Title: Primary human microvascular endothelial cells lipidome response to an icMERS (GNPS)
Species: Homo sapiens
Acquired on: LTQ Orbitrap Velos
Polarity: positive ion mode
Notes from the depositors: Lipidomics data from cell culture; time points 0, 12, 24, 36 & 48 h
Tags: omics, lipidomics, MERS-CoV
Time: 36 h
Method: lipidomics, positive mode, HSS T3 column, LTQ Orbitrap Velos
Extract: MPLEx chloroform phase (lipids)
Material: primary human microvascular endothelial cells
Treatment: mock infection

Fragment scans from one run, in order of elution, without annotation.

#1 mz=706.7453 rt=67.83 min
mass=184.074;height=100
mass=706.747;height=16

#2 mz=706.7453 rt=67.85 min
mass=184.102;height=23
mass=630.179;height=4
mass=646.679;height=4
mass=648.789;height=13
mass=670.659;height=6
mass=671.660;height=7
mass=687.786;height=4
mass=688.769;height=100
mass=689.713;height=59
mass=706.752;height=41

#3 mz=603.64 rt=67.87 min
mass=265.178;height=30
mass=321.388;height=7
mass=393.435;height=6
mass=421.481;height=5
mass=435.492;height=6
mass=477.579;height=7
mass=519.669;height=10
mass=529.612;height=7
mass=533.592;height=4
mass=545.612;height=8
mass=547.455;height=6
mass=561.659;height=8
mass=567.702;height=5
mass=584.646;height=5
mass=585.639;height=100
mass=586.733;height=6
mass=603.632;height=50

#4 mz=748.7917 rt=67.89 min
mass=184.041;height=21
mass=364.322;height=14
mass=385.337;height=6
mass=449.509;height=5
mass=607.615;height=9
mass=685.806;height=5
mass=690.855;height=9
mass=692.735;height=6
mass=695.871;height=5
mass=701.807;height=16
mass=713.606;height=25
mass=730.837;height=58
mass=731.870;height=100

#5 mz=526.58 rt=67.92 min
mass=507.675;height=100
mass=508.686;height=35

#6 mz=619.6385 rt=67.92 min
mass=95.085;height=67
mass=97.101;height=76
mass=99.080;height=18
mass=107.086;height=18
mass=109.101;height=100
mass=111.117;height=52
mass=121.101;height=36
mass=123.117;height=90
mass=125.133;height=26
mass=135.117;height=23
mass=137.133;height=42
mass=149.133;height=38
mass=151.149;height=29
mass=163.148;height=26
mass=191.180;height=18
mass=268.300;height=18
mass=368.390;height=18
mass=601.632;height=30

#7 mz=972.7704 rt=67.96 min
mass=353.218;height=14
mass=355.373;height=16
mass=381.275;height=8
mass=383.215;height=21
mass=399.302;height=9
mass=437.409;height=15
mass=439.448;height=41
mass=465.445;height=12
mass=467.448;height=100
mass=483.416;height=25
mass=609.546;height=27
mass=637.593;height=9
mass=770.635;height=10
mass=796.753;height=15
mass=814.791;height=17
mass=830.853;height=8
mass=939.017;height=7
mass=955.089;height=8

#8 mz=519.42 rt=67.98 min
mass=109.142;height=6
mass=123.125;height=16
mass=151.152;height=11
mass=250.308;height=24
mass=251.303;height=8
mass=253.282;height=8
mass=267.328;height=7
mass=295.227;height=9
mass=309.278;height=10
mass=337.378;height=11
mass=351.387;height=15
mass=365.375;height=9
mass=393.430;height=13
mass=407.408;height=10
mass=435.459;height=16
mass=463.534;height=8
mass=501.521;height=100
mass=502.389;height=12

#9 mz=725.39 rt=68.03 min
mass=333.379;height=26
mass=339.979;height=18
mass=351.326;height=78
mass=362.306;height=12
mass=364.242;height=39
mass=365.298;height=29
mass=425.340;height=20
mass=426.411;height=17
mass=451.482;height=15
mass=452.416;height=21
mass=453.451;height=14
mass=480.440;height=13
mass=627.660;height=30
mass=666.476;height=18
mass=669.603;height=21
mass=706.727;height=42
mass=707.695;height=100
mass=708.571;height=58

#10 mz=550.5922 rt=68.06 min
mass=532.679;height=100
mass=533.632;height=32

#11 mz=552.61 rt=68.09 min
mass=272.276;height=5
mass=294.365;height=12
mass=295.358;height=16
mass=296.354;height=59
mass=297.372;height=21
mass=300.374;height=19
mass=314.266;height=8
mass=533.646;height=95
mass=534.670;height=100
mass=535.652;height=17

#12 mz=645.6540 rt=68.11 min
mass=379.423;height=6
mass=393.415;height=9
mass=407.398;height=8
mass=435.485;height=9
mass=449.487;height=8
mass=477.505;height=9
mass=491.583;height=8
mass=505.584;height=11
mass=519.548;height=10
mass=533.637;height=9
mass=543.671;height=6
mass=547.627;height=6
mass=561.614;height=10
mass=575.692;height=6
mass=587.682;height=6
mass=589.682;height=6
mass=609.729;height=13
mass=627.751;height=100

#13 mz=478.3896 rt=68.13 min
mass=109.115;height=6
mass=165.174;height=6
mass=166.152;height=7
mass=281.295;height=5
mass=305.330;height=6
mass=309.346;height=6
mass=310.384;height=11
mass=326.405;height=5
mass=347.297;height=5
mass=391.379;height=5
mass=408.418;height=5
mass=418.346;height=7
mass=419.327;height=6
mass=433.407;height=31
mass=446.464;height=5
mass=459.515;height=47
mass=460.510;height=100
mass=461.393;height=28

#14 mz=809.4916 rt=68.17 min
mass=339.970;height=17
mass=417.480;height=55
mass=435.453;height=100
mass=792.317;height=15

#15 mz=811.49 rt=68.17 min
mass=340.000;height=24
mass=340.973;height=9
mass=342.038;height=7
mass=417.486;height=45
mass=418.462;height=32
mass=419.479;height=46
mass=435.418;height=100
mass=436.479;height=85
mass=437.443;height=87
mass=792.916;height=4
mass=793.804;height=21
mass=794.604;height=30

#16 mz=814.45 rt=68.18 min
mass=184.055;height=88
mass=392.317;height=13
mass=419.514;height=16
mass=420.458;height=15
mass=423.519;height=16
mass=437.500;height=29
mass=476.395;height=36
mass=502.466;height=30
mass=521.582;height=21
mass=543.536;height=29
mass=547.537;height=37
mass=569.542;height=15
mass=629.689;height=100
mass=779.835;height=15
mass=795.322;height=15
mass=796.006;height=56
mass=796.836;height=59
mass=797.765;height=57

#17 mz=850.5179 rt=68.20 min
mass=184.176;height=63
mass=495.432;height=28
mass=549.594;height=51
mass=551.623;height=42
mass=576.600;height=47
mass=577.741;height=63
mass=579.635;height=27
mass=633.776;height=30
mass=661.824;height=39
mass=766.696;height=18
mass=788.033;height=24
mass=793.801;height=19
mass=794.783;height=55
mass=815.191;height=22
mass=815.916;height=95
mass=831.991;height=36
mass=832.919;height=100
mass=833.811;height=56

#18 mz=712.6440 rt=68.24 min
mass=439.423;height=56
mass=467.420;height=82
mass=495.453;height=100
mass=523.505;height=9

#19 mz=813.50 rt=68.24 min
mass=184.114;height=39
mass=341.069;height=6
mass=342.066;height=25
mass=343.097;height=11
mass=417.447;height=10
mass=418.488;height=51
mass=419.510;height=67
mass=420.507;height=9
mass=435.475;height=31
mass=437.499;height=100
mass=438.460;height=25
mass=439.520;height=20
mass=453.406;height=6
mass=714.804;height=6
mass=755.855;height=9
mass=794.904;height=14
mass=795.744;height=54
mass=796.507;height=25

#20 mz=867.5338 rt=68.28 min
mass=475.308;height=8
mass=476.358;height=38
mass=477.405;height=31
mass=593.417;height=8
mass=594.605;height=8
mass=611.598;height=10
mass=615.753;height=8
mass=682.760;height=23
mass=726.814;height=17
mass=807.703;height=13
mass=808.659;height=14
mass=809.925;height=28
mass=811.779;height=8
mass=820.749;height=9
mass=831.879;height=9
mass=848.879;height=12
mass=849.884;height=100
mass=850.709;height=11

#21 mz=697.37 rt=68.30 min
mass=144.139;height=5
mass=311.295;height=14
mass=352.395;height=32
mass=353.397;height=6
mass=355.382;height=5
mass=384.386;height=6
mass=408.457;height=58
mass=409.461;height=17
mass=440.447;height=10
mass=454.462;height=100
mass=455.466;height=28
mass=468.478;height=58
mass=469.482;height=13
mass=641.505;height=22
mass=650.684;height=5
mass=662.723;height=5
mass=678.716;height=23
mass=679.720;height=11

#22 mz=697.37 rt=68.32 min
mass=311.324;height=8
mass=323.331;height=17
mass=339.705;height=10
mass=340.343;height=8
mass=352.432;height=28
mass=408.479;height=58
mass=409.452;height=17
mass=440.458;height=18
mass=454.497;height=87
mass=455.527;height=25
mass=468.529;height=57
mass=469.547;height=15
mass=640.598;height=12
mass=641.633;height=87
mass=662.807;height=10
mass=678.759;height=100
mass=679.736;height=90
mass=680.479;height=13

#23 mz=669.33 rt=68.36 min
mass=295.207;height=6
mass=538.640;height=39
mass=552.769;height=4
mass=606.684;height=100
mass=650.700;height=8
mass=651.889;height=15

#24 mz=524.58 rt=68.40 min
mass=282.344;height=26
mass=507.619;height=100

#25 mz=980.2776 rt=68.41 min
mass=149.045;height=97
mass=221.085;height=100
mass=222.085;height=23
mass=225.043;height=74
mass=239.095;height=36
mass=281.051;height=94
mass=282.052;height=33
mass=285.010;height=36
mass=299.062;height=84
mass=300.063;height=31
mass=341.018;height=81
mass=342.019;height=37
mass=355.071;height=74
mass=356.071;height=43
mass=359.029;height=73
mass=360.029;height=41
mass=415.039;height=32
mass=416.039;height=24

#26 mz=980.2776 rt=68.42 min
mass=147.066;height=13
mass=149.045;height=85
mass=167.056;height=11
mass=207.033;height=12
mass=221.085;height=92
mass=225.044;height=60
mass=239.095;height=37
mass=267.000;height=11
mass=281.051;height=100
mass=285.010;height=33
mass=299.062;height=97
mass=341.018;height=89
mass=344.977;height=18
mass=355.071;height=95
mass=359.029;height=87
mass=400.986;height=18
mass=415.037;height=44
mass=429.089;height=28

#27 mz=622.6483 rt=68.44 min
mass=267.269;height=100
mass=295.300;height=5
mass=323.332;height=80
mass=356.390;height=5
mass=604.640;height=7
mass=622.640;height=22

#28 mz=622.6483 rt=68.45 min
mass=267.314;height=92
mass=295.357;height=5
mass=300.364;height=12
mass=323.403;height=100
mass=587.724;height=4
mass=593.845;height=5
mass=604.755;height=31
mass=605.711;height=5

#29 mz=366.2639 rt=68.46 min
mass=101.968;height=8
mass=106.087;height=11
mass=160.856;height=9
mass=197.060;height=100
mass=321.297;height=12
mass=366.266;height=27

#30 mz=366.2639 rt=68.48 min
mass=97.105;height=9
mass=137.137;height=11
mass=144.998;height=12
mass=278.328;height=10
mass=284.296;height=15
mass=303.176;height=15
mass=305.179;height=22
mass=306.257;height=16
mass=309.121;height=56
mass=310.336;height=15
mass=311.286;height=15
mass=321.338;height=9
mass=328.784;height=14
mass=331.314;height=43
mass=339.266;height=12
mass=340.193;height=11
mass=348.390;height=100
mass=357.128;height=13
